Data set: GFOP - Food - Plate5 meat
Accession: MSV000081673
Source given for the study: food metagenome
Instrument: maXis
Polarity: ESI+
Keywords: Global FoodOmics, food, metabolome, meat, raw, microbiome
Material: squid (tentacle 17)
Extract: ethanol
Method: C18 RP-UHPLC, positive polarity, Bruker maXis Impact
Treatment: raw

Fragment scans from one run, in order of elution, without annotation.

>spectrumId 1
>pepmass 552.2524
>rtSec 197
m/z (Th),INTENSITY
110.0695,68
136.0755,999
137.0794,57
156.0762,239
185.0920,96
207.1145,63
233.0920,99
242.1153,61
245.0754,65
251.1026,217
255.1457,163
279.0983,258
280.0959,71
311.1376,54

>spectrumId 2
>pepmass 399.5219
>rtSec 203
m/z (Th),INTENSITY
72.0812,38
84.0807,39
86.0971,562
102.0555,38
110.0703,131
120.0760,49
129.1012,181
159.0917,49
185.1650,999
186.1673,110
189.1233,399
213.1600,315
214.1600,40
257.1216,50

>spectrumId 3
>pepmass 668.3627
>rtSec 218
m/z (Th),INTENSITY
143.1167,46
155.0787,49
185.0903,41
213.0871,209
214.0901,39
286.1762,999
287.1794,178
367.1575,41
401.2033,69
498.2548,548
499.2580,109
622.0294,726
623.0356,84
668.3651,61

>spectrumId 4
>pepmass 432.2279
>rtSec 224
m/z (Th),INTENSITY
70.0664,61
84.0794,59
86.0986,76
110.0691,62
116.0693,195
120.0806,999
121.0845,59
129.1018,216
143.1174,336
171.1125,178
173.1306,79
213.0917,62
260.1054,61
263.1391,119

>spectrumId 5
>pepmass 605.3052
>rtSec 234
m/z (Th),INTENSITY
86.0979,109
128.1063,62
129.1014,96
133.0592,127
159.0916,292
173.1282,999
174.1320,61
183.1471,85
201.1214,115
216.0985,61
227.0623,74
244.0985,100
244.1253,72
315.1435,121

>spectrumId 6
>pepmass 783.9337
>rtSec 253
m/z (Th),INTENSITY
86.0971,42
126.0571,40
183.1511,60
195.1137,82
211.1455,60
308.1971,139
316.1853,105
317.1876,42
413.2377,999
414.2426,214
415.2420,44
471.7465,50
577.8128,50
783.9412,59

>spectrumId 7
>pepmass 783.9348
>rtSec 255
m/z (Th),INTENSITY
183.1489,46
211.1417,98
308.2014,80
316.1889,126
413.1645,34
413.2377,999
414.2408,190
415.2453,50
521.2692,37
526.3228,55
626.3450,35
626.8445,56
731.9113,39
783.9351,34

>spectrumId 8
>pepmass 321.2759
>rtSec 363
m/z (Th),INTENSITY
127.0735,49
139.0723,105
177.0074,52
209.1497,999
210.1532,186
321.2790,126

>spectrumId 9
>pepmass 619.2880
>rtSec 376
m/z (Th),INTENSITY
289.9393,37
331.9543,59
351.9637,49
359.2562,56
393.9685,201
413.9775,114
415.9734,143
455.9893,119
475.9947,202
477.9885,278
478.9869,43
540.0058,999
541.0067,60
558.0159,313

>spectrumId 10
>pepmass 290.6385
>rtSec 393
m/z (Th),INTENSITY
86.0966,120
104.1060,384
112.9915,299
125.0006,197
136.9303,213
149.0118,166
166.0636,102
172.9505,234
180.9572,260
184.0739,999
185.0730,109
198.9683,246
216.9773,390
228.9753,134

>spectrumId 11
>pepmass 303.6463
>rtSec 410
m/z (Th),INTENSITY
104.1081,363
112.9916,174
124.9981,286
131.0013,211
139.0322,180
154.9417,208
162.9465,138
172.9521,133
180.9568,295
184.0731,999
198.9673,277
210.9687,154
216.9774,164
228.9751,126

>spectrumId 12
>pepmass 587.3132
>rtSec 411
m/z (Th),INTENSITY
104.1074,398
105.1094,39
146.9816,166
184.0716,82
240.0993,46
367.1943,126
385.2713,80
503.1851,70
504.1922,39
531.2482,999
532.2488,161
550.3316,100
557.7717,40
587.3148,81

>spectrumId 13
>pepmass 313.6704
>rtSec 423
m/z (Th),INTENSITY
104.1079,498
105.0330,163
112.9908,257
131.0013,384
139.0285,184
149.0099,289
149.0590,284
162.9464,152
167.0425,140
180.9564,140
184.0732,999
198.9663,153
216.9796,153
228.9779,227

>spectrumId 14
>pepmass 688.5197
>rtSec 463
m/z (Th),INTENSITY
89.0604,500
133.0855,999
177.1112,581
184.0753,711
221.1392,202
503.3078,547
504.3061,134
528.4689,92
546.4840,118
688.5261,196

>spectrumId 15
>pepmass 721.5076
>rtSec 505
m/z (Th),INTENSITY
133.0877,21
184.0738,55
721.5078,999

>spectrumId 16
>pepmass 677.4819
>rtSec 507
m/z (Th),INTENSITY
184.0740,117
236.2372,21
278.2821,27
353.2618,12
367.2009,37
516.5139,28
534.5181,39
535.5292,16
677.4822,999

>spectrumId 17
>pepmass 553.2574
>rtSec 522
m/z (Th),INTENSITY
119.0889,54
419.1852,83
550.6270,63
551.3560,78
553.2557,999

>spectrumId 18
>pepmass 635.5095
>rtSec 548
m/z (Th),INTENSITY
184.0750,33
254.2484,60
272.2586,153
273.2563,63
492.4823,37
510.4310,54
510.4896,999
511.4914,345
512.4876,44

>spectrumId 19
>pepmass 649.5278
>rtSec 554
m/z (Th),INTENSITY
60.0472,17
140.0491,92
184.0742,115
236.2347,36
237.2173,16
254.2478,91
272.2584,250
273.2639,54
337.1039,32
492.4794,29
510.4887,999
511.4917,400
512.4965,86

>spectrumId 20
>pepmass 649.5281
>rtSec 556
m/z (Th),INTENSITY
140.0471,69
184.0696,15
236.2366,16
237.2181,17
239.2365,17
254.2471,85
255.2487,14
256.2646,12
272.2582,196
273.2631,41
492.4787,24
510.4890,999
511.4914,369
512.4941,57

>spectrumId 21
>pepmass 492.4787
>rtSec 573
m/z (Th),INTENSITY
95.0835,122
121.0961,148
181.9935,86
184.0741,85
236.2329,264
237.2302,110
280.2632,515
281.2556,85
474.4677,999
475.4700,426
492.4792,470

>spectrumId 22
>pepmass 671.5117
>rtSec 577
m/z (Th),INTENSITY
81.0706,58
96.0816,47
179.1804,148
184.0724,73
257.2252,211
274.2529,171
275.2566,49
350.3033,182
351.3087,63
528.4781,363
529.4788,170
546.4874,999
547.4890,437
548.4983,83

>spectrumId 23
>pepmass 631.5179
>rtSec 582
m/z (Th),INTENSITY
121.1013,32
135.1169,27
140.0469,108
236.2374,281
237.2398,56
280.2629,241
281.2666,41
474.4672,747
475.4712,289
476.4756,44
492.4774,999
493.4816,386
494.4846,62
613.5102,18

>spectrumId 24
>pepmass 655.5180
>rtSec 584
m/z (Th),INTENSITY
140.0461,80
144.0190,230
162.0288,233
260.2375,94
334.3127,110
498.4685,552
499.4684,177
514.4557,88
516.4769,999
517.4824,310
518.4864,90
532.4700,270
533.4742,71
653.5007,378

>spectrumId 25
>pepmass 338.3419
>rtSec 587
m/z (Th),INTENSITY
82.0671,25
83.0845,24
86.0956,60
97.0978,39
107.0869,30
124.9994,143
125.0970,23
184.0358,29
184.0733,999
185.0757,65
236.2368,568
237.2413,102
256.2632,62
338.3419,24

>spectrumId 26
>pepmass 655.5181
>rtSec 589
m/z (Th),INTENSITY
81.0708,53
95.0863,40
109.1007,40
179.1794,88
256.2640,41
257.2262,123
274.2531,201
334.3105,222
335.3131,64
512.4836,495
513.4871,208
530.4941,999
531.4969,389
532.5008,76

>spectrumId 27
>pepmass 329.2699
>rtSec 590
m/z (Th),INTENSITY
109.0069,86
124.9991,203
126.0321,155
131.0872,53
149.0601,54
184.0732,999
185.0753,82
236.2376,708
256.2609,53
326.3495,74
327.3487,383

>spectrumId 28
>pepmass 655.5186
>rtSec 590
m/z (Th),INTENSITY
81.0707,73
95.0860,63
109.1015,49
179.1791,103
257.2261,137
274.2523,214
275.2559,45
334.3102,254
335.3140,57
512.4825,545
513.4870,229
530.4936,999
531.4969,386
532.5002,70

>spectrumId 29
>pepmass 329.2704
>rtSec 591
m/z (Th),INTENSITY
96.0824,117
109.0070,162
119.0863,62
125.0013,156
126.0302,179
145.0999,70
149.0596,61
178.1602,61
184.0733,999
185.0747,91
236.2371,737
237.2439,144
256.2584,111
327.3437,160

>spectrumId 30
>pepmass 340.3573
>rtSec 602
m/z (Th),INTENSITY
88.0768,93
125.0003,39
184.0728,186
236.2348,87
237.2409,25
338.3401,98
340.3568,999

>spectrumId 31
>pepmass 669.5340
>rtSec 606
m/z (Th),INTENSITY
81.0710,61
95.0861,58
109.1024,49
140.0471,94
179.1793,114
184.0726,63
257.2253,60
274.2528,118
334.3104,185
512.4835,355
513.4869,164
530.4935,999
531.4974,398
532.4983,71

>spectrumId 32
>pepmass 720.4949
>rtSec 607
m/z (Th),INTENSITY
107.0871,43
131.0849,48
184.0731,351
201.1651,49
225.2209,70
299.2574,289
300.2603,50
328.2623,101
359.2588,459
360.2616,103
362.2461,78
579.4769,51
583.4720,999
584.4761,204

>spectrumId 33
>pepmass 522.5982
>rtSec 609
m/z (Th),INTENSITY
184.0712,30
520.5809,39
522.5984,999

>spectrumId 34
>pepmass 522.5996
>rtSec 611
m/z (Th),INTENSITY
184.0716,58
520.5816,21
522.5983,999

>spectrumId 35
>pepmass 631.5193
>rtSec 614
m/z (Th),INTENSITY
140.0478,159
236.2357,428
250.2528,333
280.2633,361
474.4649,815
475.4735,306
488.4843,788
489.4874,276
492.4764,999
493.4810,404
494.4913,877
495.4963,190
506.4957,940
507.4934,304

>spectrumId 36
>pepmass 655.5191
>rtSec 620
m/z (Th),INTENSITY
81.0709,67
179.1799,114
257.2234,144
274.2515,274
275.2567,79
280.2689,66
334.3096,206
335.3153,70
512.4841,655
513.4890,236
518.4996,86
530.4930,999
531.4977,344
532.5073,139

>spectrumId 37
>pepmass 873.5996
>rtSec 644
m/z (Th),INTENSITY
175.1306,28
184.0739,136
233.1795,28
273.1903,27
447.2915,37
505.3384,35
563.3707,35
599.5073,36
679.4663,47
795.5323,37
869.7208,44
870.7227,67
871.7167,29
873.6030,999

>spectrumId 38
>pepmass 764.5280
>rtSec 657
m/z (Th),INTENSITY
131.0840,43
164.0085,36
184.0736,999
185.0771,62
339.2902,220
340.2965,29
359.2563,30
393.3020,28
620.4749,45
623.5062,636
624.5099,304
625.5106,78
627.5305,74
761.4926,39

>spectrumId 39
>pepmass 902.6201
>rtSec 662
m/z (Th),INTENSITY
157.1199,30
186.1240,39
305.9804,126
389.2502,32
447.2902,42
505.3324,45
563.3721,27
679.4473,42
737.5004,39
795.5357,32
843.4891,34
853.5991,29
900.4393,48
902.6238,999

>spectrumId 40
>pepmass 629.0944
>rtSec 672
m/z (Th),INTENSITY
233.1774,19
380.2451,22
389.2534,48
409.2652,19
438.2831,21
447.2903,18
467.3184,21
496.3276,20
505.3394,37
563.3807,19
621.4208,24
629.0947,999

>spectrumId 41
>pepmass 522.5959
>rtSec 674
m/z (Th),INTENSITY
270.3178,23
522.5975,999

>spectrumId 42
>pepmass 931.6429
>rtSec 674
m/z (Th),INTENSITY
157.1234,36
175.1346,23
186.1266,22
287.1813,20
417.2429,32
447.2912,35
563.3892,34
603.5423,24
621.4201,34
679.4714,23
737.4961,23
766.4758,73
767.4784,26
931.6400,999

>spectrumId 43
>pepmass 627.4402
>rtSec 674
m/z (Th),INTENSITY
244.1764,432
380.2416,343
389.2583,546
409.2668,652
438.2901,851
447.2952,673
474.3018,368
505.3291,487
563.3734,597
622.4228,825
624.0359,999
625.2862,444
625.3945,491

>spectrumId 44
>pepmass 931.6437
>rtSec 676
m/z (Th),INTENSITY
115.0746,28
117.0910,61
157.1246,51
175.1315,27
475.2928,41
577.5121,34
622.4252,27
649.4028,33
680.4700,30
707.4568,39
766.4753,58
823.5327,28
929.1501,29
931.6346,999

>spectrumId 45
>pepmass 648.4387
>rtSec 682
m/z (Th),INTENSITY
337.1032,66
389.2508,52
648.4436,999

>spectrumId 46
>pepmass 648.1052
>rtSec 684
m/z (Th),INTENSITY
313.1994,26
380.2455,23
389.2547,30
409.2675,33
438.2874,42
447.2930,46
467.3167,39
467.8106,23
505.3315,24
554.3721,21
563.3739,28
621.4162,26
648.1074,999

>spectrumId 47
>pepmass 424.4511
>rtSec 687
m/z (Th),INTENSITY
172.1677,109
200.1997,72
256.2661,42
422.4644,26
424.4514,999

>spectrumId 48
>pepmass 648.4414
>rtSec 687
m/z (Th),INTENSITY
186.1255,18
313.1999,25
337.1041,27
380.2467,16
389.2478,27
409.7671,20
438.2865,50
438.7898,27
447.2922,25
467.8071,18
505.3287,33
563.3677,20
632.4278,28
648.4406,999

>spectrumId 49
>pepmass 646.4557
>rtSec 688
m/z (Th),INTENSITY
175.1315,557
313.2001,452
389.2495,502
409.2651,890
409.7686,456
438.2863,999
438.7935,543
447.2917,547
467.3171,702
467.8178,488
496.3303,588
496.8285,456
563.3763,547
621.4142,858

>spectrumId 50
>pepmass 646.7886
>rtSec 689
m/z (Th),INTENSITY
337.0985,330
351.2257,360
380.2425,365
380.7474,271
389.2497,401
409.2671,766
437.2804,324
438.2859,799
447.2915,999
496.3259,554
505.3349,604
563.3821,480
621.4215,548
632.0855,268

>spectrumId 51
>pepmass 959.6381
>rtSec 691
m/z (Th),INTENSITY
206.1378,36
229.1442,35
389.2497,37
417.2495,49
533.3240,36
563.3782,33
603.5302,29
649.4166,39
707.4667,27
937.1388,27
957.1534,29
959.6368,999

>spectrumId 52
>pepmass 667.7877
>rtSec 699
m/z (Th),INTENSITY
215.1406,24
380.2444,30
409.2645,23
423.2638,24
423.7683,23
438.2888,48
447.2950,36
467.3130,23
467.8057,30
496.3305,30
563.3738,34
667.7892,999

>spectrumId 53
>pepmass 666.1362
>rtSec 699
m/z (Th),INTENSITY
117.0920,290
233.1794,318
389.2563,301
438.2861,595
447.2906,387
467.3053,283
467.8160,294
496.3341,280
505.3354,315
533.3278,301
651.7657,512
663.4966,999
664.4888,688
664.5635,377

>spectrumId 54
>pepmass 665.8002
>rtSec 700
m/z (Th),INTENSITY
81.0332,542
117.0923,621
136.0646,571
389.2467,728
409.2717,585
409.7673,735
417.2442,628
447.2916,999
475.2796,635
525.3495,778
563.3764,820
649.4093,642
651.7682,606
663.4448,585

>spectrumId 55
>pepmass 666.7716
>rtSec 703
m/z (Th),INTENSITY
380.7435,61
389.2472,104
409.2675,117
409.7728,65
429.2800,70
438.2875,73
447.2916,91
467.3085,69
475.2759,67
505.3351,151
563.3846,70
621.4135,67
651.7789,76
666.7711,999

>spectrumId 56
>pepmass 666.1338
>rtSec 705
m/z (Th),INTENSITY
117.0914,692
371.2394,411
380.2550,614
389.2481,603
409.2676,999
438.2911,670
447.2895,718
452.2810,351
467.3080,474
496.3220,500
505.3239,444
563.3812,596
600.5384,788
621.4248,884

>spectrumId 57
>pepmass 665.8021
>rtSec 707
m/z (Th),INTENSITY
351.2310,122
409.2669,181
438.2827,130
439.2010,245
495.2687,999
496.2715,330
496.3331,116
505.3333,137
525.3550,133
551.3301,845
552.3313,340
607.3903,624
608.3988,162
663.4445,217

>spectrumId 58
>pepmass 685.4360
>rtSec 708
m/z (Th),INTENSITY
685.4361,999

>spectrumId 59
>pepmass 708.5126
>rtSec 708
m/z (Th),INTENSITY
439.2048,65
495.2657,538
496.2695,226
497.2715,36
551.3300,855
552.3318,324
553.3317,60
607.3910,999
608.3958,422
609.3995,99
663.4532,950
664.4590,422
665.4606,90
708.5140,163

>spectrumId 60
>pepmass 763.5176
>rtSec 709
m/z (Th),INTENSITY
59.0647,20
86.0972,11
101.0715,999
102.0743,67
184.0732,52
239.2412,29
313.2729,33
385.2744,20
495.2771,15
623.4023,12
623.5043,360
624.5079,146
625.5119,38
664.3160,13

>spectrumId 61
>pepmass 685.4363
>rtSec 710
m/z (Th),INTENSITY
553.3347,5
685.4359,999

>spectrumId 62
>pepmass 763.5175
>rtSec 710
m/z (Th),INTENSITY
98.0705,15
101.0714,999
102.0717,35
164.0087,17
184.0744,57
239.2378,18
313.2693,22
354.2806,18
495.2713,19
623.5049,361
624.4551,13
624.5076,135
625.5080,36
717.4532,14

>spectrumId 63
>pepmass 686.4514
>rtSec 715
m/z (Th),INTENSITY
99.0805,47
117.0888,40
157.1240,55
351.2159,44
423.2663,42
447.2840,48
475.3017,39
496.3264,38
591.3701,78
670.7766,37
671.1199,45
671.4515,63
683.4282,62
686.4496,999

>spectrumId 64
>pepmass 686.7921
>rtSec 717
m/z (Th),INTENSITY
371.2417,23
409.2685,23
423.2777,32
438.2842,49
447.2915,22
467.3026,43
481.3000,24
505.3367,23
563.3741,35
621.4043,25
670.7919,33
671.1154,43
684.4464,22
686.7983,999

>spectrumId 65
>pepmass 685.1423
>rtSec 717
m/z (Th),INTENSITY
389.2513,999
394.2408,761
409.2707,645
438.2847,922
447.2951,671
475.2822,909
496.3297,845
505.3367,528
510.3274,522
533.3302,580
649.4177,677
671.1132,961
679.4534,845
683.4271,696

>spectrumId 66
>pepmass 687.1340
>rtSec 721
m/z (Th),INTENSITY
157.1040,18
351.2275,20
389.2494,26
409.2698,19
438.2817,34
447.2989,35
467.3082,50
496.3153,15
496.8259,21
563.3719,24
621.4122,39
679.4608,29
685.4351,109
687.1348,999

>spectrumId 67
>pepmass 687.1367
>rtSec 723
m/z (Th),INTENSITY
342.2173,26
351.2241,18
380.2451,28
409.2656,25
409.7688,27
447.2910,31
467.3123,41
496.3252,35
505.3349,21
563.3763,25
621.4213,21
679.4669,26
685.4353,52
687.1353,999

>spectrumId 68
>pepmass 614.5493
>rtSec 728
m/z (Th),INTENSITY
236.2355,8
614.5481,999

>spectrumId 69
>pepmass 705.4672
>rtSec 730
m/z (Th),INTENSITY
423.2554,45
452.2860,52
510.3424,62
591.3730,57
640.5595,91
690.4637,49
705.4661,999

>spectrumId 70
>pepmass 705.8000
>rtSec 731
m/z (Th),INTENSITY
394.2453,51
417.2497,66
423.2617,77
452.2787,51
452.7788,54
481.3144,54
640.5646,134
641.5751,63
690.1395,50
690.4542,47
705.7966,999

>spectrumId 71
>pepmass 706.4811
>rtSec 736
m/z (Th),INTENSITY
331.2097,27
409.2710,40
447.2877,19
452.2835,20
467.3059,32
525.3484,21
640.5648,20
690.1249,23
690.4633,24
706.4800,999

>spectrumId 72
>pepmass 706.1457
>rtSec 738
m/z (Th),INTENSITY
342.2127,20
380.2486,39
389.2536,36
438.2992,25
447.3004,23
467.3143,26
496.3357,34
506.3434,21
679.4653,42
706.1488,999

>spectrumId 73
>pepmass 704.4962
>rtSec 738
m/z (Th),INTENSITY
117.0882,607
175.1339,466
186.1243,490
351.2227,472
389.2503,882
409.2702,539
447.2944,852
467.3100,999
505.3369,533
525.3509,521
679.4573,576

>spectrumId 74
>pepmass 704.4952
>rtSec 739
m/z (Th),INTENSITY
342.2163,655
380.2449,682
380.7491,583
409.2625,916
429.2836,516
438.2848,966
447.3007,505
467.3086,755
496.3368,649
505.3358,649
525.3572,682
525.8585,511
621.4169,999
679.4603,733

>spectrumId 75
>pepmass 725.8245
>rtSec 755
m/z (Th),INTENSITY
360.2622,81
438.2838,66
447.2955,48
467.8177,69
685.4323,93
725.8300,999

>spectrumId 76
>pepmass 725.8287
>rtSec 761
m/z (Th),INTENSITY
157.1040,23
322.2070,23
380.2408,24
380.7469,21
437.2836,21
438.2856,43
438.7840,28
447.2964,29
467.8075,20
525.3513,33
679.4513,34
725.8295,999

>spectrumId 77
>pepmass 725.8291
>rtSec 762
m/z (Th),INTENSITY
359.2601,18
380.2448,30
389.2480,20
409.2635,22
438.2962,24
438.7909,21
467.3102,25
496.3360,25
505.3319,21
525.3475,27
680.4688,18
685.4445,22
725.8299,999

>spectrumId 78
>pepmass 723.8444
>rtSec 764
m/z (Th),INTENSITY
117.0881,512
359.2584,918
380.2553,999
389.2590,718
409.2678,899
438.2888,974
447.2916,718
467.3055,880
496.8548,818
525.3456,668
554.8687,568
621.4171,631
679.4643,575
680.4619,512

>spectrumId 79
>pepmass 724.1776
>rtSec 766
m/z (Th),INTENSITY
351.2280,412
359.2612,412
409.2581,634
438.2919,835
447.2849,745
467.3096,999
496.3278,560
505.3373,613
525.3547,766
525.8563,502
554.3724,735
563.3646,460
621.4280,529
685.4398,550

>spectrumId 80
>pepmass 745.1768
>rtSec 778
m/z (Th),INTENSITY
120.9677,84
164.0073,73
184.0755,68
525.3436,55
581.4944,60
603.4835,65
701.4530,124
703.4595,55
745.1774,999

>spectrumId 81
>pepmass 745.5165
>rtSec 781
m/z (Th),INTENSITY
120.9660,98
164.0077,234
184.0731,126
186.1207,96
359.2585,115
380.2447,76
438.2916,91
461.2143,75
467.3028,80
581.4955,89
603.4761,118
701.4489,345
702.4482,147
745.5154,999

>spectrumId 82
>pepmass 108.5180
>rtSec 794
m/z (Th),INTENSITY
57.9380,689
72.9383,292
88.0053,599
96.0103,301
97.0105,999
99.9465,522
101.9478,535
102.9545,298
106.0132,427
